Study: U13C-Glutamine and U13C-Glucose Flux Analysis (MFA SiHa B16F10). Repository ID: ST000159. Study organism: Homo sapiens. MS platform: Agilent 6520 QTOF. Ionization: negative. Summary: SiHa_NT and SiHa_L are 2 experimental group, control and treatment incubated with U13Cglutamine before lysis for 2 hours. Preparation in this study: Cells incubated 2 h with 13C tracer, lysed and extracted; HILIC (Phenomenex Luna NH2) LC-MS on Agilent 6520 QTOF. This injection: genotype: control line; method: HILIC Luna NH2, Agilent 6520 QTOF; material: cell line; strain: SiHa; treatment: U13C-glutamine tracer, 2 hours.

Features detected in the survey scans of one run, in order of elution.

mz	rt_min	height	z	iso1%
337.898	0.17	3.2e3	-	-
285.046	0.17	2.5e3	-	-
249.028	0.17	2.2e3	-	-
194.932	0.19	3.1e3	-	-
291.101	0.24	1.1e3	-	-
293.893	0.25	1.4e3	-	-
249.034	0.29	2.1e3	-	-
209.070	0.29	1.3e3	-	-
261.059	0.29	1.1e3	-	-
254.904	0.30	1.4e3	-	-
465.159	0.32	1.3e3	-	-
409.240	0.35	1.2e3	-	-
291.100	0.40	1.3e3	-	-
286.103	0.44	1.0e3	-	-
254.960	0.45	1.0e3	-	-
176.931	0.49	1.0e3	-	-
192.070	0.52	1.2e3	-	-
134.973	0.52	1.1e3	-	-
209.071	0.60	1.1e3	-	-
330.987	0.60	1.0e3	-	-
194.936	0.69	3.2e3	-	-
370.864	0.69	1.0e3	-	-
809.663	0.70	1.2e3	1	37
249.031	0.74	2.4e3	-	-
234.920	0.79	1.1e3	-	-
352.854	0.82	1.1e3	-	-
259.921	0.82	1.1e3	-	-
194.904	0.84	2.4e3	-	-
235.180	0.84	1.2e3	-	-
380.903	0.85	1.3e3	-	-
332.271	0.85	1.1e3	-	-
297.029	0.89	1.2e3	-	-
261.057	0.90	1.4e3	-	-
176.928	0.90	1.3e3	-	-
465.159	0.92	1.5e3	-	-
277.119	0.94	1.0e3	-	-
249.028	0.95	2.5e3	-	-
274.880	0.97	1.2e3	-	-
260.920	0.99	1.1e3	-	-
352.857	1.02	1.2e3	-	-
